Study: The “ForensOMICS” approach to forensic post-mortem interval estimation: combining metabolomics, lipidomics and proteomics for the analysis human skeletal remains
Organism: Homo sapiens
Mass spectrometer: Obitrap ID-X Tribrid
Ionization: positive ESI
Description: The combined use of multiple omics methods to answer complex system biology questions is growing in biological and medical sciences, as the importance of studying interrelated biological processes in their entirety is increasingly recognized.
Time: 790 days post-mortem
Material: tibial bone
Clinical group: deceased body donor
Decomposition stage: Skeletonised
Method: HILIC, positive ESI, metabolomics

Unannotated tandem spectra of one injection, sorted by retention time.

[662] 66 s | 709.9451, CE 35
87.0442 = 39.2 / 89.0598 = 100.0 / 133.0862 = 88.4 /
177.1123 = 29.9 / 384.1441 = 22.9 / 440.2086 = 25.9 /
496.2711 = 40.7 / 552.3332 = 36.0 / 608.3975 = 37.4 /
664.4617 = 80.7

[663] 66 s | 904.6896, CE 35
105.8624 = 34.1 / 133.0853 = 100.0 / 154.1682 = 46.8 /
177.1120 = 55.8 / 316.9969 = 61.3 / 480.5532 = 59.0 /
488.8009 = 59.7 / 763.2796 = 64.3

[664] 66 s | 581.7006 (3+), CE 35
147.3544 = 66.1 / 147.3631 = 92.2 / 147.3707 = 47.1 /
173.4597 = 72.9 / 177.1112 = 50.1 / 243.1507 = 40.0 /
282.2778 = 100.0 / 537.5340 = 83.1 / 702.7191 = 38.7 /
851.1608 = 36.1

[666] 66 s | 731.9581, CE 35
87.0440 = 34.9 / 89.0598 = 100.0 / 102.9977 = 18.3 /
133.0810 = 18.9 / 133.0862 = 65.2 / 177.1124 = 37.3 /
237.8794 = 18.5 / 246.8204 = 21.4 / 335.7740 = 18.3 /
426.1537 = 20.6

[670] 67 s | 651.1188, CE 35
87.0438 = 27.8 / 89.0592 = 100.0 / 133.0854 = 83.7 /
201.2009 = 33.5 / 275.8278 = 26.2 / 291.0739 = 30.4 /
338.0031 = 26.5 / 495.4091 = 30.3 / 525.5591 = 30.1 /
594.7239 = 27.5

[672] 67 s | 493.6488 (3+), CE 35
133.0852 = 41.1 / 173.4627 = 100.0 / 177.1115 = 22.4 /
199.1242 = 12.1 / 329.5193 = 11.0 / 336.2665 = 9.4 /
342.1431 = 9.6 / 425.2657 = 8.6 / 594.9523 = 11.1 /
1474.3480 = 12.9

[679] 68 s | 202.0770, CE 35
67.2654 = 3.1 / 67.6647 = 3.4 / 76.4995 = 3.6 /
77.9757 = 3.8 / 84.1613 = 3.3 / 93.1525 = 3.1 /
95.1180 = 3.5 / 110.2720 = 3.4 / 173.4622 = 12.0 /
202.0769 = 100.0

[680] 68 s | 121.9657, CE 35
53.0637 = 63.9 / 55.0649 = 60.4 / 55.0844 = 72.4 /
93.0568 = 100.0 / 94.0646 = 84.3 / 98.8597 = 69.1

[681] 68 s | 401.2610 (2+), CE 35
89.0591 = 18.3 / 133.0853 = 20.3 / 173.4575 = 100.0 /
173.4668 = 46.5 / 177.1114 = 21.1 / 192.4047 = 17.7 /
274.4794 = 17.5 / 392.4589 = 22.4 / 576.0323 = 17.7 /
723.0432 = 19.8

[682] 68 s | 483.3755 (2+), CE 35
133.0852 = 100.0 / 147.3356 = 55.6 / 147.3446 = 55.1 /
147.3535 = 88.2 / 147.3632 = 59.2 / 173.4624 = 71.5 /
177.1115 = 46.1 / 449.7511 = 48.2 / 537.2387 = 45.7 /
882.8741 = 49.8

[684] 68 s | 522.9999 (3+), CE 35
133.0853 = 73.2 / 173.4569 = 100.0 / 173.4664 = 58.9 /
177.1114 = 21.5 / 199.1245 = 25.8 / 221.1378 = 44.5 /
326.9067 = 17.6 / 425.6860 = 17.9 / 618.1514 = 18.2 /
1468.0142 = 20.1

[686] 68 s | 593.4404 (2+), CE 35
133.0853 = 39.8 / 173.4588 = 100.0 / 177.1114 = 20.6 /
293.0987 = 19.7 / 374.8201 = 19.3 / 451.2761 = 19.2 /
796.7994 = 18.7 / 860.0626 = 19.8 / 892.0250 = 20.2 /
969.1652 = 18.8

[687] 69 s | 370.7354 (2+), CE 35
133.0847 = 21.2 / 137.8627 = 21.0 / 173.4557 = 90.0 /
173.4653 = 100.0 / 231.3992 = 21.7 / 235.2337 = 20.2 /
341.4710 = 21.7 / 355.0685 = 26.3 / 505.8000 = 19.9 /
639.9644 = 24.1

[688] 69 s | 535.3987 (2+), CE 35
133.0852 = 100.0 / 147.3434 = 58.1 / 147.3535 = 64.2 /
147.3627 = 74.7 / 147.3719 = 43.6 / 173.4637 = 66.9 /
214.6496 = 51.4 / 315.3477 = 41.7 / 806.6953 = 48.9 /
862.9128 = 45.5

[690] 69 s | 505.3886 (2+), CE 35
133.0852 = 100.0 / 173.4575 = 94.4 / 173.4668 = 37.1 /
177.1115 = 53.8 / 199.1245 = 22.2 / 221.1372 = 19.9 /
335.5808 = 14.9 / 362.2221 = 44.2 / 503.3056 = 18.6 /
851.7044 = 15.0

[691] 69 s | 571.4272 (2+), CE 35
133.0853 = 81.6 / 173.4621 = 100.0 / 177.1114 = 35.9 /
221.1377 = 14.3 / 428.7621 = 13.9 / 669.8299 = 12.9 /
847.4413 = 14.5 / 861.6580 = 13.8 / 905.6898 = 13.2 /
999.8706 = 14.1

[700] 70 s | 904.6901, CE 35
133.0852 = 100.0 / 177.1113 = 58.2 / 199.8971 = 58.6 /
261.2722 = 66.7 / 354.8871 = 71.7 / 429.0861 = 71.3 /
662.3790 = 69.1 / 783.5782 = 69.0 / 876.0181 = 77.1 /
889.2627 = 76.8

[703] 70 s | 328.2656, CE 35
75.0258 = 28.4 / 89.0592 = 22.2 / 92.0075 = 16.2 /
93.0361 = 43.0 / 98.9837 = 100.0 / 117.0726 = 30.5 /
181.7827 = 16.1 / 280.0583 = 15.5 / 288.2086 = 13.4

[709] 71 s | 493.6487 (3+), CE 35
133.0852 = 81.1 / 173.4561 = 100.0 / 173.4664 = 83.2 /
177.1115 = 32.2 / 221.1375 = 35.1 / 294.4901 = 29.3 /
368.5486 = 21.2 / 464.7233 = 21.5 / 471.7929 = 27.0 /
709.6380 = 21.9

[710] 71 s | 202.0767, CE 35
107.9485 = 3.0 / 124.9806 = 3.2 / 202.0769 = 100.0

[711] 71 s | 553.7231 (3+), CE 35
147.3510 = 68.0 / 147.3599 = 83.6 / 147.3678 = 48.9 /
173.4628 = 92.8 / 177.1114 = 50.1 / 285.0083 = 56.6 /
355.0710 = 65.5 / 363.1624 = 50.6 / 371.1007 = 100.0 /
893.3574 = 52.2

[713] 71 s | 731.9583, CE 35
87.0441 = 26.1 / 89.0598 = 100.0 / 133.0862 = 79.8 /
134.1603 = 14.4 / 177.1120 = 36.9 / 189.8267 = 14.1 /
293.3266 = 13.9 / 338.8520 = 14.7 / 457.5440 = 15.8 /
687.3486 = 17.5

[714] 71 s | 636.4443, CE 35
82.9557 = 27.9 / 85.0368 = 25.2 / 87.0437 = 52.2 /
89.0591 = 100.0 / 133.0853 = 61.3 / 140.8847 = 26.1 /
283.7949 = 30.3 / 295.8917 = 30.1 / 353.2910 = 30.6

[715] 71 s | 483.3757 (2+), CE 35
133.0852 = 72.5 / 138.5543 = 16.3 / 173.4550 = 30.1 /
173.4643 = 100.0 / 221.1371 = 32.1 / 236.9258 = 16.5 /
244.7249 = 15.8 / 255.7264 = 16.7 / 283.1723 = 20.3 /
903.0551 = 20.2

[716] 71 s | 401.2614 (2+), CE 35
89.0591 = 38.8 / 133.0850 = 49.4 / 173.4551 = 43.4 /
173.4645 = 100.0 / 175.9140 = 19.3 / 221.1376 = 24.5 /
386.8867 = 20.5 / 489.7669 = 22.7 / 651.2493 = 21.4 /
654.5260 = 21.0

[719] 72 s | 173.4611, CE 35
57.2032 = 9.8 / 81.0560 = 11.2 / 91.4329 = 9.6 /
97.8135 = 11.0 / 103.4209 = 9.1 / 111.2384 = 11.0 /
168.3626 = 11.4 / 169.0540 = 12.0 / 173.4624 = 100.0

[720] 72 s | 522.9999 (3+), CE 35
133.0852 = 54.2 / 173.4538 = 21.2 / 173.4625 = 100.0 /
177.1113 = 29.5 / 229.6497 = 13.0 / 243.1505 = 16.8 /
276.1557 = 11.9 / 849.5027 = 14.1 / 992.6509 = 11.4 /
1476.6417 = 14.1

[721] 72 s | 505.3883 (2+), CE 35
133.0856 = 100.0 / 173.4575 = 63.6 / 177.1114 = 66.2 /
221.1378 = 48.6 / 348.0497 = 54.7 / 609.7231 = 52.4 /
613.2721 = 47.9 / 618.1507 = 51.1 / 697.1181 = 55.6 /
981.3265 = 54.2

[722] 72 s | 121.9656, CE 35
53.0240 = 82.5 / 59.0529 = 64.9 / 81.9336 = 69.4 /
93.0568 = 90.7 / 94.0647 = 100.0

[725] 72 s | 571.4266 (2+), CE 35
133.0853 = 36.3 / 152.1352 = 10.2 / 173.4547 = 33.8 /
173.4643 = 100.0 / 177.1112 = 15.7 / 424.0683 = 11.7 /
508.8185 = 10.9 / 670.1160 = 10.4 / 730.3104 = 12.0 /
734.6879 = 10.3

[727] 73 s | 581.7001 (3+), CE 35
173.4608 = 100.0 / 177.1110 = 19.4 / 221.1377 = 12.9 /
282.2774 = 17.5 / 299.3036 = 11.9 / 537.5336 = 21.5 /
957.5655 = 9.7 / 1043.6750 = 9.5 / 1249.2323 = 9.5 /
1627.2585 = 9.6

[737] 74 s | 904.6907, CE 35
249.9063 = 69.7 / 258.2829 = 64.5 / 270.7426 = 62.1 /
279.7049 = 65.1 / 286.2851 = 63.8 / 302.8757 = 67.6 /
318.3614 = 77.0 / 454.4902 = 67.2 / 506.1164 = 68.7 /
888.6633 = 100.0

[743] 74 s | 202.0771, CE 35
60.7409 = 2.8 / 68.9849 = 2.7 / 88.8376 = 3.1 /
96.1684 = 3.2 / 153.6722 = 2.7 / 173.4545 = 4.6 /
173.4615 = 17.9 / 173.4682 = 4.0 / 173.4743 = 3.3 /
202.0768 = 100.0

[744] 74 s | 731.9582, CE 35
87.0440 = 35.9 / 89.0598 = 100.0 / 116.8359 = 17.4 /
133.0863 = 80.3 / 177.1120 = 25.9 / 452.7076 = 20.2

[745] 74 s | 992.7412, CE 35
115.0798 = 43.7 / 133.0855 = 60.6 / 136.8711 = 50.6 /
216.1459 = 67.3 / 264.7502 = 71.2 / 276.9801 = 71.7 /
537.0746 = 100.0

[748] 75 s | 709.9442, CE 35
87.0441 = 26.6 / 89.0598 = 100.0 / 133.0863 = 56.9 /
177.1124 = 15.4 / 221.1391 = 16.1 / 327.0797 = 16.6 /
496.2715 = 42.2 / 552.3364 = 18.5 / 608.3945 = 24.4 /
664.4600 = 37.4

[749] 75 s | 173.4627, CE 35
51.7422 = 23.2 / 67.5173 = 22.1 / 93.5103 = 22.9 /
95.2370 = 20.9 / 110.2890 = 23.4 / 123.1718 = 24.8 /
130.7220 = 26.0 / 140.7619 = 25.6 / 173.4599 = 100.0

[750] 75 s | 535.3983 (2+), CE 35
133.0851 = 45.6 / 173.4579 = 100.0 / 173.4669 = 32.9 /
177.1114 = 20.1 / 199.1241 = 17.0 / 247.2105 = 15.8 /
310.0274 = 15.7 / 381.2633 = 16.9 / 508.7237 = 17.6 /
634.8440 = 16.8

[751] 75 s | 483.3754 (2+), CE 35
133.0852 = 100.0 / 173.4567 = 87.2 / 173.4658 = 62.1 /
177.1113 = 43.4 / 188.5861 = 24.3 / 218.5068 = 23.2 /
235.4607 = 26.5 / 271.6987 = 34.6 / 283.1744 = 38.3 /
391.5447 = 28.8

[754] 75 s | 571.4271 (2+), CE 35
133.0852 = 97.5 / 134.0887 = 16.4 / 173.4596 = 100.0 /
177.1114 = 37.7 / 221.1376 = 20.7 / 348.0703 = 12.2 /
383.3739 = 12.5 / 385.3687 = 14.1 / 563.4162 = 18.1 /
626.2278 = 12.3

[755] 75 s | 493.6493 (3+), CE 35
133.0852 = 100.0 / 173.4538 = 48.8 / 173.4651 = 97.5 /
177.1110 = 46.3 / 218.7923 = 20.6 / 242.2451 = 19.3 /
360.7701 = 19.5 / 374.9276 = 21.4 / 1052.2434 = 26.2 /
1168.7657 = 25.1

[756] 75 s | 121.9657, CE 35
59.0203 = 93.1 / 87.0980 = 93.0 / 96.0696 = 84.6 /
107.0723 = 100.0

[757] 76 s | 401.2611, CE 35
67.5318 = 18.2 / 70.3493 = 17.3 / 79.2450 = 19.2 /
89.0592 = 56.7 / 100.4160 = 16.5 / 111.2724 = 22.9 /
173.4560 = 49.6 / 173.4650 = 100.0 / 268.6366 = 21.0

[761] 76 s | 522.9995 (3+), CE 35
133.0852 = 51.7 / 173.4580 = 100.0 / 173.4669 = 26.0 /
177.1117 = 46.6 / 199.1247 = 20.0 / 221.1375 = 31.0 /
385.5417 = 14.6 / 966.9333 = 16.8 / 1287.1990 = 14.8 /
1456.8928 = 18.0

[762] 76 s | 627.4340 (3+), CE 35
173.4618 = 100.0 / 190.2704 = 9.9 / 214.4938 = 9.4 /
236.4937 = 8.9 / 439.0174 = 10.1 / 439.3137 = 9.8 /
452.7808 = 11.9 / 898.9372 = 9.9

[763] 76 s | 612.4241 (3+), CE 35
147.3440 = 53.2 / 147.3523 = 53.4 / 147.3603 = 74.4 /
147.3687 = 63.5 / 173.4605 = 100.0 / 177.1117 = 65.8 /
471.7845 = 47.8 / 487.0063 = 50.0 / 595.4746 = 75.5 /
920.0208 = 49.7

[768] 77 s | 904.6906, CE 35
131.8226 = 46.8 / 133.0853 = 100.0 / 159.8465 = 55.6 /
218.9390 = 54.4 / 255.2810 = 60.4 / 503.6819 = 64.0

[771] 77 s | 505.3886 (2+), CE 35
133.0852 = 75.9 / 173.4606 = 100.0 / 177.1113 = 36.1 /
221.1377 = 26.7 / 362.2220 = 15.8 / 362.7242 = 11.2 /
545.7561 = 10.4 / 592.3638 = 9.3 / 635.3810 = 9.9 /
929.4258 = 10.1

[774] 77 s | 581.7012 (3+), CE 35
147.3553 = 52.1 / 147.3635 = 44.7 / 147.3721 = 35.7 /
173.4629 = 61.4 / 177.1117 = 55.3 / 282.2778 = 47.2 /
299.3045 = 41.2 / 537.5334 = 100.0 / 1034.3365 = 32.5 /
1649.8588 = 35.4

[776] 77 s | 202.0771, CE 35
52.8062 = 3.2 / 62.9294 = 3.4 / 64.4655 = 3.1 /
66.7009 = 3.2 / 86.6066 = 3.3 / 87.2151 = 3.1 /
105.3039 = 3.7 / 117.7862 = 3.4 / 173.4619 = 46.2 /
202.0768 = 100.0

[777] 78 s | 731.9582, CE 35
87.0441 = 26.6 / 89.0598 = 100.0 / 133.0863 = 77.0 /
177.1125 = 23.7 / 252.8280 = 14.9 / 282.1129 = 12.8 /
293.8830 = 14.0 / 296.9498 = 12.8 / 510.7027 = 13.4 /
622.6386 = 14.6

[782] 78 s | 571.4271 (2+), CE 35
133.0852 = 100.0 / 134.0882 = 20.8 / 173.4559 = 62.3 /
173.4655 = 74.4 / 177.1114 = 71.3 / 243.1497 = 20.3 /
697.4376 = 22.5 / 905.6896 = 23.3 / 993.7418 = 23.0 /
1068.1718 = 19.8

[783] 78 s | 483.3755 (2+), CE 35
133.0853 = 79.1 / 173.4561 = 86.9 / 173.4654 = 100.0 /
178.4766 = 24.0 / 206.1980 = 21.1 / 230.7490 = 21.2 /
250.7912 = 21.6 / 328.1702 = 23.3 / 329.6739 = 23.3 /
376.7538 = 24.3

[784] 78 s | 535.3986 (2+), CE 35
133.0855 = 28.8 / 173.4540 = 15.8 / 173.4632 = 100.0 /
298.2979 = 10.8 / 478.3483 = 10.6 / 527.3841 = 12.0 /
641.2348 = 11.1 / 824.4213 = 10.0 / 978.8475 = 10.1 /
1007.6241 = 11.3

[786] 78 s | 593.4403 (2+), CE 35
133.0856 = 91.9 / 147.3352 = 43.9 / 147.3455 = 52.1 /
147.3542 = 65.3 / 147.3637 = 62.3 / 147.3738 = 44.7 /
173.4608 = 100.0 / 177.1113 = 44.9 / 466.6378 = 44.0 /
1149.0941 = 45.1

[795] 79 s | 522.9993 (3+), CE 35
133.0852 = 76.2 / 173.4539 = 47.0 / 173.4645 = 100.0 /
175.0953 = 18.6 / 177.1112 = 64.9 / 207.4186 = 19.4 /
221.1377 = 26.8 / 432.6584 = 18.6 / 1528.2015 = 20.8 /
1556.3868 = 19.1

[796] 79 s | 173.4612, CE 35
50.5272 = 59.4 / 52.0960 = 64.6 / 55.9338 = 70.0 /
59.6492 = 67.6 / 62.3060 = 60.2 / 64.6387 = 73.1 /
133.0880 = 67.5 / 142.2869 = 75.0 / 173.4582 = 95.7 /
173.4651 = 100.0

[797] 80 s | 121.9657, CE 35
80.0492 = 100.0 / 114.0510 = 61.3 / 116.0805 = 67.3

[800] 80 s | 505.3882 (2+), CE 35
133.0851 = 56.7 / 173.4548 = 39.5 / 173.4644 = 100.0 /
177.1114 = 27.2 / 221.1376 = 25.3 / 362.2227 = 20.5 /
362.7232 = 15.5 / 387.9928 = 11.1 / 503.3056 = 12.2 /
607.1411 = 9.5

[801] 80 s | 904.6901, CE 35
129.0682 = 62.4 / 129.8939 = 69.6 / 133.0854 = 84.6 /
192.1322 = 83.5 / 237.8135 = 77.0 / 300.2283 = 100.0 /
307.0876 = 84.6 / 325.0787 = 84.4 / 405.1622 = 97.5 /
729.5096 = 93.0

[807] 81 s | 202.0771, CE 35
54.0340 = 3.1 / 54.0355 = 3.1 / 55.0698 = 3.2 /
137.0878 = 3.0 / 202.0768 = 100.0

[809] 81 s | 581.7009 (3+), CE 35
173.4546 = 15.8 / 173.4636 = 100.0 / 177.1115 = 18.6 /
221.1370 = 13.2 / 282.2780 = 23.9 / 508.8087 = 12.1 /
537.5331 = 38.8 / 556.8126 = 11.5 / 659.1086 = 11.8 /
1133.9480 = 11.8

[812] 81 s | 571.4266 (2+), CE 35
133.0852 = 70.0 / 173.4564 = 100.0 / 173.4661 = 83.2 /
177.1117 = 38.8 / 272.2555 = 15.3 / 296.0250 = 18.5 /
377.7502 = 18.1 / 719.1197 = 18.0 / 922.6644 = 20.5 /
1004.5192 = 18.1

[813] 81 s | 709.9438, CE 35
87.0442 = 32.6 / 89.0598 = 100.0 / 133.0862 = 45.1 /
177.1125 = 35.2 / 439.2047 = 18.3 / 440.2099 = 24.4 /
496.2687 = 22.0 / 608.3980 = 23.7 / 664.4605 = 51.8 /
696.9637 = 19.0

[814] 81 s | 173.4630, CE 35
71.0519 = 87.7 / 80.1139 = 73.7 / 129.1096 = 100.0 /
131.9150 = 83.3

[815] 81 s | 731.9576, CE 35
87.0440 = 25.8 / 89.0598 = 100.0 / 133.0861 = 74.5 /
177.1121 = 31.9 / 196.1484 = 14.3 / 221.1382 = 14.6 /
257.2789 = 14.2 / 641.2635 = 15.7 / 675.4958 = 15.4 /
710.8061 = 16.6

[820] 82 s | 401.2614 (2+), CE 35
89.0593 = 87.6 / 133.0851 = 94.3 / 149.3390 = 34.0 /
173.4565 = 60.5 / 173.4641 = 100.0 / 291.7284 = 44.1 /
396.9218 = 47.8 / 553.7883 = 45.2 / 614.0487 = 46.5 /
686.3454 = 48.0

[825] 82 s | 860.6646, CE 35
115.1171 = 46.9 / 117.9102 = 56.1 / 133.0852 = 97.2 /
135.0451 = 60.3 / 135.9875 = 49.7 / 452.6648 = 76.6 /
478.4432 = 83.9 / 520.8503 = 78.6 / 585.0293 = 100.0 /
605.5338 = 88.2

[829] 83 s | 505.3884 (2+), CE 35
133.0853 = 100.0 / 158.4455 = 15.6 / 173.4635 = 22.0 /
177.1113 = 38.4 / 221.1375 = 25.2 / 249.5839 = 14.9 /
350.3881 = 14.9 / 362.2203 = 26.2 / 362.7226 = 18.2 /
547.3308 = 25.3

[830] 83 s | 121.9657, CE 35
57.9985 = 87.2 / 90.9433 = 100.0 / 108.9185 = 77.2

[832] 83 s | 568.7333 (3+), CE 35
163.1298 = 12.7 / 173.4630 = 100.0 / 177.1112 = 25.7 /
322.6325 = 12.6 / 477.1771 = 13.9 / 488.1821 = 17.6 /
551.4504 = 37.3 / 932.5184 = 12.9 / 1163.9803 = 13.8 /
1388.8043 = 15.1

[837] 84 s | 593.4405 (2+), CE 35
133.0849 = 56.5 / 173.4557 = 90.8 / 173.4652 = 100.0 /
177.1110 = 27.2 / 186.2424 = 25.7 / 195.5127 = 24.8 /
219.6885 = 27.8 / 351.3632 = 30.6 / 916.3766 = 33.9 /
1029.4193 = 30.9

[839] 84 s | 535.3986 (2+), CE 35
133.0851 = 100.0 / 147.3480 = 40.2 / 147.3578 = 58.0 /
147.3676 = 47.5 / 147.3783 = 38.8 / 173.4595 = 56.3 /
177.1113 = 57.0 / 415.0833 = 37.0 / 471.7941 = 77.3 /
648.0250 = 35.8

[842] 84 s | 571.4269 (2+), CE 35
117.0905 = 11.7 / 133.0852 = 72.3 / 173.4596 = 100.0 /
177.1113 = 24.5 / 221.1373 = 13.6 / 366.0703 = 10.6 /
563.9157 = 11.9 / 724.4371 = 10.6 / 798.8713 = 11.9 /
861.6720 = 16.2

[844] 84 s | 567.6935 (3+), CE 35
173.4552 = 49.5 / 173.4647 = 100.0 / 221.1367 = 18.6 /
228.4295 = 14.1 / 304.9840 = 15.2 / 430.4011 = 15.7 /
529.3201 = 21.3 / 549.5842 = 17.6 / 1006.4859 = 19.8 /
1109.3411 = 16.7

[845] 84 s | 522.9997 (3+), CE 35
133.0852 = 100.0 / 147.3432 = 28.2 / 147.3519 = 32.7 /
147.3607 = 44.5 / 147.3700 = 34.0 / 173.4596 = 42.8 /
177.1112 = 60.0 / 199.1244 = 29.9 / 650.8467 = 25.2 /
1158.3583 = 33.2

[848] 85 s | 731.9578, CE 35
87.0441 = 26.3 / 89.0598 = 100.0 / 133.0862 = 56.4 /
133.8674 = 14.7 / 177.1122 = 30.4 / 221.1388 = 28.1 /
353.2174 = 16.0 / 499.0764 = 16.9

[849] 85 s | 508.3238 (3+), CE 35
133.0852 = 100.0 / 173.4569 = 33.9 / 177.1115 = 52.3 /
199.1239 = 28.2 / 213.3336 = 19.8 / 223.7663 = 22.3 /
239.1480 = 29.8 / 491.4294 = 86.7 / 492.2711 = 20.9 /
952.7156 = 22.3

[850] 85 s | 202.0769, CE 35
134.9693 = 3.9 / 161.8779 = 3.6 / 182.9263 = 3.2 /
202.0769 = 100.0

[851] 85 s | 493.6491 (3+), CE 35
133.0852 = 100.0 / 147.3400 = 28.5 / 147.3578 = 44.3 /
147.3668 = 34.7 / 173.4601 = 41.2 / 177.1117 = 59.2 /
221.1371 = 41.5 / 471.7935 = 34.9 / 1024.3846 = 25.2 /
1269.5371 = 27.4

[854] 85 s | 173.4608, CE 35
60.9977 = 93.0 / 85.0790 = 100.0 / 93.0183 = 84.8 /
128.0234 = 90.0

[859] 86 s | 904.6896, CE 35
107.0402 = 43.4 / 118.9482 = 49.5 / 124.0395 = 56.7 /
133.0852 = 83.5 / 177.1114 = 76.5 / 228.7607 = 92.9 /
271.8896 = 100.0 / 413.7847 = 84.7 / 563.6339 = 83.0 /
703.8682 = 88.1

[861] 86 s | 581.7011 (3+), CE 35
173.4586 = 72.2 / 177.1113 = 77.7 / 217.1072 = 38.5 /
221.1369 = 45.3 / 250.4443 = 38.2 / 270.2110 = 48.6 /
282.2782 = 100.0 / 537.5319 = 76.1 / 544.8873 = 45.2 /
850.3168 = 44.3

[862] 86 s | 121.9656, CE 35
93.0569 = 100.0 / 107.9955 = 92.4

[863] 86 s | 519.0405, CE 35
89.0591 = 100.0 / 133.0853 = 77.6 / 151.0802 = 49.9 /
158.8491 = 38.7 / 316.3317 = 47.6 / 332.1698 = 50.3 /
490.7140 = 47.6

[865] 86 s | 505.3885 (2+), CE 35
133.0852 = 100.0 / 173.4548 = 23.7 / 173.4639 = 99.3 /
177.1113 = 53.0 / 199.1246 = 23.2 / 221.1366 = 28.6 /
362.2215 = 35.3 / 591.3600 = 17.1 / 640.6705 = 18.8 /
795.5096 = 20.7

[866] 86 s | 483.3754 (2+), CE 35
133.0852 = 31.8 / 164.9007 = 10.4 / 173.4611 = 100.0 /
177.1113 = 22.5 / 274.7707 = 10.7 / 311.0576 = 10.6 /
364.1214 = 11.3 / 414.2020 = 11.5 / 418.0559 = 11.7 /
439.2961 = 11.4

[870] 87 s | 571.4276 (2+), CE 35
133.0852 = 100.0 / 173.4568 = 26.8 / 173.4642 = 17.4 /
177.1112 = 32.9 / 178.1150 = 13.3 / 524.6963 = 14.0 /
540.5605 = 13.7 / 619.4070 = 14.3 / 812.4940 = 13.4 /
988.5682 = 14.3

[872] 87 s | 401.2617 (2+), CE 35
89.0593 = 29.4 / 133.0849 = 23.8 / 173.4548 = 27.0 /
173.4639 = 100.0 / 212.3463 = 13.8 / 214.3351 = 12.0 /
236.0314 = 13.0 / 287.1161 = 13.2 / 360.8732 = 12.6 /
552.8932 = 14.4

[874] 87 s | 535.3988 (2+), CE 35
133.0851 = 100.0 / 147.3310 = 38.9 / 147.3498 = 35.8 /
147.3585 = 48.0 / 147.3770 = 36.2 / 173.4569 = 43.3 /
173.4645 = 32.0 / 177.1115 = 30.7 / 283.1714 = 31.4 /
741.4595 = 32.3

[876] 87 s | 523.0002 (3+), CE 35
133.0851 = 50.7 / 173.4622 = 100.0 / 177.1117 = 21.6 /
195.0638 = 9.8 / 221.1376 = 14.2 / 228.8870 = 8.6 /
492.3156 = 9.7 / 535.4233 = 9.2 / 577.5995 = 10.3 /
735.5444 = 9.3

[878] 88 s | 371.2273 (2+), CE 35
89.0593 = 9.8 / 133.0852 = 9.7 / 173.4627 = 100.0 /
239.5549 = 9.5 / 248.3218 = 9.4 / 268.2627 = 13.8 /
338.8468 = 10.1 / 427.3545 = 10.4 / 464.5006 = 10.7 /
672.8691 = 10.5

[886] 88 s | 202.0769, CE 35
53.0803 = 3.6 / 83.3405 = 3.9 / 147.3430 = 3.9 /
147.3522 = 3.8 / 147.3617 = 9.5 / 147.3712 = 4.4 /
147.3892 = 3.7 / 152.1750 = 3.5 / 173.4617 = 8.9 /
202.0769 = 100.0

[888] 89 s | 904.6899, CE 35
107.9551 = 33.9 / 129.9711 = 47.0 / 133.0851 = 100.0 /
180.9114 = 47.7 / 256.9293 = 53.0 / 338.3169 = 62.1 /
370.7648 = 59.2 / 488.2252 = 67.7 / 538.2814 = 55.2 /
834.8124 = 63.6

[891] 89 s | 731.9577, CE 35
87.0442 = 26.4 / 89.0599 = 100.0 / 103.9442 = 15.5 /
133.0863 = 74.0 / 177.1125 = 22.9 / 191.9552 = 13.9 /
199.1258 = 14.1 / 219.1222 = 13.3 / 281.6944 = 13.4 /
358.3368 = 13.9

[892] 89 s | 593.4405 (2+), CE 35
133.0852 = 100.0 / 147.3448 = 48.8 / 147.3552 = 69.1 /
147.3642 = 83.8 / 147.3735 = 47.9 / 173.4593 = 69.0 /
177.1114 = 59.7 / 299.3192 = 47.1 / 432.6945 = 51.3 /
674.5980 = 49.7

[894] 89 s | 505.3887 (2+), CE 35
133.0852 = 100.0 / 173.4582 = 25.2 / 177.1114 = 51.4 /
199.1243 = 28.1 / 221.1376 = 25.1 / 362.2226 = 45.0 /
481.5303 = 18.2 / 503.3021 = 23.4 / 547.3309 = 18.2 /
840.2829 = 17.9

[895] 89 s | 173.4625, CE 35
58.0277 = 78.4 / 81.0263 = 100.0 / 113.9422 = 91.1 /
120.8576 = 92.1 / 168.9196 = 88.7

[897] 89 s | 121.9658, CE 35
92.9933 = 97.8 / 94.0646 = 100.0

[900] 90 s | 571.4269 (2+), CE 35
133.0852 = 87.5 / 173.4553 = 51.0 / 173.4648 = 100.0 /
177.1114 = 43.2 / 199.1236 = 19.5 / 256.0978 = 17.3 /
388.9612 = 17.0 / 428.7601 = 20.0 / 856.1747 = 19.9 /
1114.4167 = 17.0
